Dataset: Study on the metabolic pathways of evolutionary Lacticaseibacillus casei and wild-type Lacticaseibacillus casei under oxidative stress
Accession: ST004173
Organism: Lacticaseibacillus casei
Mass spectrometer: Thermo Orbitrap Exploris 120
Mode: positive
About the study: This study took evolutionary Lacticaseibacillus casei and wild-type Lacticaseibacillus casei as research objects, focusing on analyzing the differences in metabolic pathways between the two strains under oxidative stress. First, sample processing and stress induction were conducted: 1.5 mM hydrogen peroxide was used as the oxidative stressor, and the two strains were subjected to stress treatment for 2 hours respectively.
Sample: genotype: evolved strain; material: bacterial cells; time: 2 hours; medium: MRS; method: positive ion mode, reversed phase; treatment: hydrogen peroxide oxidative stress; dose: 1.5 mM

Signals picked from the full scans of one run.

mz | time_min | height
254.0870 | 0.69 | 2.7e6
195.6155 | 0.69 | 2.6e6
131.1033 | 0.69 | 2.5e6
325.0435 | 0.69 | 2.4e6
361.2080 | 0.69 | 2.3e6
314.0751 | 0.69 | 2.1e6
436.7148 | 0.69 | 1.5e7
291.4788 | 0.69 | 1.5e7
112.0506 | 0.69 | 1.3e7
135.0841 | 0.69 | 1.2e7
375.1511 | 0.69 | 1.1e7
238.6178 | 0.69 | 1.1e7
416.1959 | 0.69 | 1.1e7
128.0706 | 0.69 | 8.9e6
212.1045 | 0.69 | 8.5e6
318.1299 | 0.69 | 8.3e6
310.1543 | 0.69 | 6.9e6
408.2341 | 0.69 | 6.9e6
464.7280 | 0.69 | 6.7e6
329.1932 | 0.69 | 6.0e6
306.1294 | 0.69 | 5.7e6
144.1019 | 0.69 | 5.7e6
476.2291 | 0.69 | 4.7e6
309.1656 | 0.69 | 4.4e6
187.6235 | 0.69 | 4.3e6
305.1455 | 0.69 | 4.2e6
146.0812 | 0.69 | 3.7e6
166.1081 | 0.69 | 3.3e6
334.1246 | 0.69 | 3.2e6
178.1074 | 0.69 | 3.1e6
364.1352 | 0.69 | 3.0e6
181.1080 | 0.69 | 2.6e6
438.1721 | 0.69 | 2.2e6
98.5120 | 0.69 | 2.1e6
301.6485 | 0.69 | 2.1e6
373.1715 | 0.69 | 1.3e7
262.1034 | 0.69 | 1.1e7
363.1511 | 0.69 | 9.2e6
129.1022 | 0.69 | 9.2e6
248.1242 | 0.69 | 9.0e6
84.0808 | 0.69 | 7.7e6
462.1832 | 0.69 | 7.3e6
102.0914 | 0.69 | 6.8e6
216.6262 | 0.69 | 6.7e6
303.2027 | 0.69 | 6.6e6
260.1240 | 0.69 | 6.3e6
391.1462 | 0.69 | 6.1e6
333.1405 | 0.69 | 5.8e6
86.0965 | 0.69 | 5.1e6
274.1397 | 0.69 | 5.1e6
111.0553 | 0.69 | 4.9e6
202.6231 | 0.69 | 4.8e6
544.2724 | 0.69 | 4.7e6
331.2088 | 0.69 | 4.6e6
375.2229 | 0.69 | 4.2e6
432.1724 | 0.69 | 4.1e6
114.5946 | 0.69 | 3.9e6
143.0815 | 0.69 | 3.5e6
223.6340 | 0.69 | 3.5e6
167.0928 | 0.69 | 3.4e6
271.6501 | 0.69 | 3.2e6
410.1826 | 0.69 | 3.0e6
400.1950 | 0.69 | 2.7e6
304.1612 | 0.69 | 2.7e6
460.2027 | 0.69 | 2.7e6
495.2171 | 0.69 | 2.5e6
389.1662 | 0.69 | 2.4e6
432.2445 | 0.69 | 2.4e6
234.1448 | 0.69 | 2.4e6
345.2495 | 0.69 | 2.3e6
229.1296 | 0.69 | 2.1e6
126.0550 | 0.69 | 2.1e6
312.1666 | 0.69 | 2.1e6
169.5948 | 0.69 | 2.0e6
341.6852 | 0.70 | 1.5e7
217.1293 | 0.70 | 1.5e7
144.6052 | 0.70 | 1.3e7
288.2030 | 0.70 | 1.2e7
249.1450 | 0.70 | 1.1e7
388.1826 | 0.70 | 1.0e7
427.7093 | 0.70 | 9.9e6
195.1235 | 0.70 | 9.3e6
203.1027 | 0.70 | 8.3e6
162.0761 | 0.70 | 8.3e6
347.2290 | 0.70 | 7.5e6
174.1181 | 0.70 | 7.2e6
333.2133 | 0.70 | 7.1e6
257.1425 | 0.70 | 6.6e6
358.1718 | 0.70 | 6.5e6
188.1156 | 0.70 | 6.4e6
167.1102 | 0.70 | 6.3e6
306.1666 | 0.70 | 6.2e6
445.2040 | 0.70 | 6.0e6
372.1878 | 0.70 | 5.9e6
328.1737 | 0.70 | 5.6e6
347.1559 | 0.70 | 5.6e6
343.1727 | 0.70 | 5.6e6
356.6908 | 0.70 | 5.6e6
148.0968 | 0.70 | 5.4e6
404.1773 | 0.70 | 5.1e6
